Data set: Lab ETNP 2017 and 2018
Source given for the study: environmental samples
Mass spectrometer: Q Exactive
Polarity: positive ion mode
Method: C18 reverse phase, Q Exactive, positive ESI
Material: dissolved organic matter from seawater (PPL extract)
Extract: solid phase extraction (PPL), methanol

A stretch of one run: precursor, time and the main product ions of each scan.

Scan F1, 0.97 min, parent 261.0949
84.045,10 85.029,9 86.097,28 91.054,14 105.070,10 109.065,14 110.961,11 111.044,15 139.087,23 140.071,10 145.066,12 159.118,10 171.063,25 172.943,18 173.096,19 187.113,11 190.953,22 201.125,30 215.107,17 215.144,13 216.103,17 217.133,18 229.067,22 243.083,16 243.112,11 243.134,21 261.095,1000

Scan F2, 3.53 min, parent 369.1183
89.060,380 173.097,452 187.112,458 189.091,469 201.091,432 213.091,461 215.106,427 217.087,449 217.122,373 231.102,571 241.086,393 243.102,452 245.118,407 259.096,661 277.108,534 283.175,377 287.092,660 287.128,614 305.103,905 305.140,539 315.124,480 323.115,552 333.098,675 333.137,564 334.132,390 351.109,1000 351.150,680 352.143,557

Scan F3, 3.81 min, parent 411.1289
173.096,580 185.096,542 199.112,466 201.091,557 213.128,452 227.107,635 241.087,478 241.123,464 257.118,624 259.096,611 269.118,463 273.113,674 283.133,472 285.116,538 287.092,536 301.108,891 301.144,536 319.118,650 329.105,694 329.137,788 347.113,975 347.152,668 357.135,626 365.121,686 375.105,910 375.151,883 393.115,1000 393.170,655

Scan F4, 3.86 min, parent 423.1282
110.060,335 211.112,303 215.108,324 227.107,360 241.123,437 253.123,340 267.102,407 269.118,429 285.113,434 295.134,319 299.128,329 313.108,457 313.145,354 317.138,325 327.125,303 331.120,342 341.103,393 341.138,489 359.109,619 359.153,688 361.128,351 377.121,445 377.167,308 387.101,478 387.150,565 405.120,689 405.166,1000 406.157,352

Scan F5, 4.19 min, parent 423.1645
95.049,184 157.101,187 159.081,215 215.107,184 227.107,238 239.107,228 241.123,208 253.122,202 255.102,187 257.118,236 267.102,220 271.132,216 281.117,200 295.134,217 299.129,219 313.108,291 313.144,418 331.117,229 341.103,202 341.140,425 359.112,281 359.151,461 361.128,191 377.120,331 387.148,363 405.119,397 405.164,535 423.169,1000

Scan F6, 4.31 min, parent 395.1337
157.101,156 173.096,182 199.112,174 211.112,168 215.107,189 225.127,174 229.122,176 239.108,170 241.123,212 243.102,195 243.138,157 257.117,198 271.098,158 271.133,167 285.113,234 285.149,157 303.124,252 313.110,227 313.144,216 331.118,430 331.156,305 341.139,153 349.129,327 359.113,271 359.151,298 377.124,445 377.164,339 395.129,1000

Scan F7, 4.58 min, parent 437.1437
135.081,371 159.080,371 173.097,350 185.097,362 199.112,383 211.112,385 223.112,389 229.123,417 237.128,414 239.107,386 253.123,373 283.133,473 299.128,482 309.149,330 313.144,491 327.124,545 327.156,543 337.142,367 345.133,373 355.120,612 355.151,616 373.123,558 373.171,599 391.141,460 401.123,433 401.167,677 419.135,1000 419.186,692

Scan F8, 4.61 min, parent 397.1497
171.117,365 173.096,405 199.112,356 201.091,345 215.107,352 227.107,490 231.102,367 241.123,519 245.117,453 255.102,341 259.133,398 269.118,549 273.113,561 287.129,973 291.124,387 297.112,425 305.139,416 315.123,861 315.160,409 319.119,438 333.134,875 343.119,352 351.145,601 361.128,954 361.166,421 379.137,950 380.136,348 397.145,1000

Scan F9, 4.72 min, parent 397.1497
109.065,309 161.097,340 171.116,320 185.096,345 187.112,389 189.092,356 199.112,425 215.107,346 227.107,494 231.102,384 241.123,386 243.138,359 245.118,476 259.133,317 269.117,521 273.113,369 287.128,722 297.112,372 305.139,394 315.123,721 315.159,418 333.134,972 343.118,396 351.145,358 361.128,786 361.166,312 379.136,737 397.146,1000

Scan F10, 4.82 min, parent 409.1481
173.096,39 199.111,39 215.107,53 227.107,40 229.122,40 239.109,45 239.143,40 253.122,45 255.140,47 257.117,50 271.132,54 281.116,42 283.132,40 285.111,55 299.127,92 301.141,43 303.095,60 317.137,54 327.121,75 327.159,52 345.132,113 345.170,57 363.144,91 373.125,93 373.171,60 391.134,124 391.176,65 409.154,1000

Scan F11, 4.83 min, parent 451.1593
83.049,92 95.049,104 107.086,90 135.081,96 161.096,96 175.076,90 211.112,91 213.092,93 239.106,94 257.117,95 267.139,103 281.118,99 295.134,106 299.129,111 323.129,93 327.124,94 327.158,86 341.138,127 341.176,91 359.150,96 369.131,159 369.171,109 387.143,191 405.159,117 415.133,93 415.178,136 433.144,262 451.156,1000

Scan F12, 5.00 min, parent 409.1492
145.101,170 157.102,158 173.096,168 211.112,171 229.122,222 241.122,158 253.124,161 257.118,204 271.133,233 281.118,202 283.134,162 285.113,203 285.149,159 299.128,312 299.164,156 303.124,163 317.139,213 327.123,289 327.160,221 345.134,440 345.171,192 355.156,173 363.144,232 373.123,240 373.169,235 391.134,374 391.178,240 409.145,1000

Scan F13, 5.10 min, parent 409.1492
161.096,146 173.096,143 185.096,142 189.090,143 199.112,146 201.091,157 211.112,163 229.123,155 253.124,150 257.118,177 267.138,151 271.133,176 285.118,151 299.128,320 299.165,179 317.139,198 327.126,241 327.157,251 331.117,149 345.134,440 345.171,191 355.155,212 363.141,252 373.125,241 373.168,174 391.132,333 391.183,287 409.143,1000

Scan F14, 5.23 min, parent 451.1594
109.065,458 147.080,449 151.076,444 189.091,588 201.091,516 227.107,466 257.118,442 269.117,519 281.118,476 299.129,442 309.149,486 313.143,471 323.128,594 327.159,461 341.139,680 341.176,492 359.150,555 369.133,618 369.171,758 373.166,532 387.137,727 387.183,593 389.158,540 405.155,467 415.138,671 415.179,620 433.148,1000 433.202,748

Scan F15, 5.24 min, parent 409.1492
119.086,393 145.101,354 189.092,445 225.128,512 239.107,389 241.123,363 243.138,392 253.123,404 255.139,348 257.117,430 271.133,406 281.154,424 285.112,388 285.149,489 299.128,534 299.165,359 303.123,374 317.139,540 327.123,699 327.160,722 331.155,348 345.134,802 345.167,668 363.145,582 373.126,564 373.166,614 391.132,1000 391.177,556

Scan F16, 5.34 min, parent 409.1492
135.081,311 173.096,363 183.118,337 189.091,340 199.112,311 213.128,321 225.128,323 229.123,569 257.116,407 267.139,332 271.134,460 285.113,362 285.148,480 299.128,649 299.165,405 303.159,309 309.149,391 317.139,476 327.123,567 327.160,596 331.156,348 345.133,763 345.171,729 363.141,694 373.124,564 373.169,555 391.132,1000 391.184,848

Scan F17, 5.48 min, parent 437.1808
83.050,369 109.065,662 119.086,410 173.097,312 203.107,335 225.128,323 241.123,337 267.138,355 271.133,353 281.154,333 283.134,312 285.150,329 295.134,518 299.128,429 299.165,452 309.148,437 313.143,398 327.159,528 331.154,392 337.144,373 355.156,792 359.150,442 373.166,658 391.177,486 401.158,773 402.162,340 419.172,1000 420.171,373

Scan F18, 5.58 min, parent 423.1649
107.086,139 133.101,139 157.102,148 159.117,140 183.117,168 187.112,165 253.123,150 257.117,142 271.133,161 281.117,142 295.133,167 295.169,145 299.128,153 313.144,220 317.138,153 331.155,155 341.143,254 341.170,262 345.135,139 359.149,353 359.187,167 369.172,173 377.158,254 387.140,252 387.188,190 405.149,396 405.194,168 423.162,1000

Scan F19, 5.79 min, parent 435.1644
105.069,78 107.085,68 119.085,87 145.101,81 161.096,76 171.116,69 177.090,68 187.110,79 215.105,77 255.137,68 269.115,75 283.131,73 297.146,68 311.162,70 325.140,92 325.179,96 327.156,75 329.137,80 343.152,102 353.136,106 371.145,165 371.184,107 389.157,84 399.140,115 399.187,120 417.147,223 417.191,127 435.159,1000

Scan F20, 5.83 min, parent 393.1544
109.065,124 145.101,96 157.102,121 159.081,94 161.097,93 183.117,99 203.106,98 241.123,97 255.139,118 257.153,108 269.118,122 283.134,154 283.170,115 285.149,124 287.128,113 301.143,165 311.128,158 311.165,141 329.139,292 329.175,173 339.162,109 347.150,178 347.187,98 357.131,161 357.169,172 375.140,293 375.185,242 393.152,1000

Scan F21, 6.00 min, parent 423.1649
107.086,671 109.065,519 123.081,492 159.116,500 173.096,502 177.091,526 183.117,523 189.091,496 215.107,526 243.138,632 269.154,498 271.134,582 285.148,513 299.128,567 299.165,497 313.144,489 313.180,529 323.166,500 331.155,582 341.138,763 341.175,1000 359.147,955 359.187,597 387.142,568 387.182,716 388.182,517 405.144,970 405.199,944

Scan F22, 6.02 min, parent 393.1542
157.101,111 191.107,98 203.107,108 209.133,112 229.122,99 241.122,109 255.138,124 257.154,102 269.117,104 269.153,121 283.133,124 283.169,104 287.164,103 301.144,186 311.127,135 311.164,164 315.159,100 329.139,253 329.176,198 331.152,105 339.159,113 347.147,157 347.185,103 357.134,174 357.170,221 375.139,265 375.186,258 393.152,1000

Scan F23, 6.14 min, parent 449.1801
95.085,90 107.086,84 109.065,113 119.085,84 121.102,85 123.081,100 125.060,81 147.080,83 157.101,86 171.117,80 185.096,83 189.091,94 199.112,81 251.143,77 255.139,88 307.170,85 321.149,86 325.144,92 339.159,85 367.154,99 367.191,122 385.164,153 385.205,77 403.176,102 413.199,167 431.164,220 431.217,86 449.177,1000

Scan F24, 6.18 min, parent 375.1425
95.086,43 119.086,49 157.102,59 159.081,41 171.118,46 173.097,48 183.117,43 209.133,66 211.112,41 229.122,50 241.123,68 255.139,57 265.160,43 269.154,63 283.134,65 283.170,65 293.154,45 297.149,56 311.129,67 311.165,91 313.142,51 315.159,63 329.139,84 329.176,97 339.159,64 357.134,112 357.169,133 375.141,1000

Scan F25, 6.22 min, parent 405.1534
107.086,60 119.086,62 133.101,70 159.081,58 185.133,58 195.117,61 213.127,61 227.107,66 269.153,61 271.169,64 281.154,63 285.149,84 295.169,84 299.163,70 313.143,70 313.181,74 323.164,102 327.160,80 341.137,102 341.175,156 345.170,59 359.148,70 359.187,128 361.162,73 369.171,159 387.136,155 387.185,174 405.152,1000

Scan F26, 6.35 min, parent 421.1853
83.049,94 109.065,97 119.085,93 123.081,101 151.076,81 161.096,81 171.117,89 183.117,82 213.128,89 215.107,84 227.106,81 255.139,98 269.154,102 293.155,102 297.149,138 311.164,142 315.158,117 325.144,86 329.176,101 339.159,161 343.154,90 357.170,275 367.153,87 375.182,125 385.162,190 403.136,104 403.177,274 421.189,1000

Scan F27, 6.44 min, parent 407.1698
95.086,94 107.086,97 161.096,91 169.102,97 171.117,133 199.112,102 217.123,92 253.159,94 255.138,110 269.153,113 283.133,144 283.170,93 297.149,137 301.144,114 301.181,113 315.160,140 325.143,160 325.180,97 343.154,253 343.191,148 345.169,104 353.176,90 361.165,149 371.148,117 371.187,203 389.153,294 389.205,202 407.166,1000

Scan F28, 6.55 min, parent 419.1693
83.049,61 95.086,55 107.086,65 109.065,59 119.086,80 123.080,57 133.102,58 143.085,54 171.117,59 173.096,71 185.097,66 187.112,59 223.149,60 295.133,63 295.168,73 299.164,56 309.148,65 327.196,61 337.180,72 355.153,85 355.192,96 373.165,78 373.202,69 383.148,58 383.187,73 401.151,134 401.204,127 419.168,1000

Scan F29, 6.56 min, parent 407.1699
121.101,106 133.102,111 171.117,107 173.096,97 195.117,92 223.112,92 241.123,97 243.138,96 255.138,111 259.133,98 269.154,108 283.133,167 283.170,108 287.128,107 297.149,91 301.144,102 315.159,162 325.144,122 325.180,141 343.154,122 343.191,180 361.164,144 361.203,139 371.148,115 371.187,167 389.155,210 389.204,171 407.165,1000

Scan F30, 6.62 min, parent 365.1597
107.086,180 119.086,185 121.101,184 145.101,202 157.101,287 161.096,186 173.096,203 173.133,182 187.112,190 213.128,211 217.122,202 227.143,186 241.122,223 255.138,267 259.133,283 273.149,231 283.139,250 283.170,245 287.128,189 301.144,479 301.180,405 319.154,354 319.191,218 329.138,286 329.176,396 347.148,508 347.186,462 365.157,1000

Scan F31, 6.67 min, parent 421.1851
105.070,101 121.101,96 145.101,125 157.101,144 159.117,120 161.096,98 163.075,99 171.117,127 173.097,127 189.091,133 201.091,127 239.107,106 269.154,112 297.149,104 311.164,140 315.159,99 325.143,95 329.175,166 339.159,186 339.196,110 343.154,106 357.169,294 367.152,110 375.182,129 385.162,216 385.203,110 403.171,321 421.189,1000

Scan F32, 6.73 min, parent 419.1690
95.085,60 107.086,69 135.081,59 157.101,60 161.096,53 183.117,52 195.118,62 197.133,64 199.111,52 227.107,56 295.135,64 295.170,65 309.149,60 309.184,53 313.180,50 327.160,63 337.180,68 341.176,61 355.155,76 355.191,88 357.165,58 373.164,74 373.204,55 375.179,63 383.186,101 401.159,119 401.202,127 419.168,1000

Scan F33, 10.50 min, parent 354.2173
178.120,75 192.100,139 318.241,1000 336.244,23 354.217,278

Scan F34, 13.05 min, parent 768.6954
431.362,250 477.333,20 569.504,146 644.500,18 768.696,1000
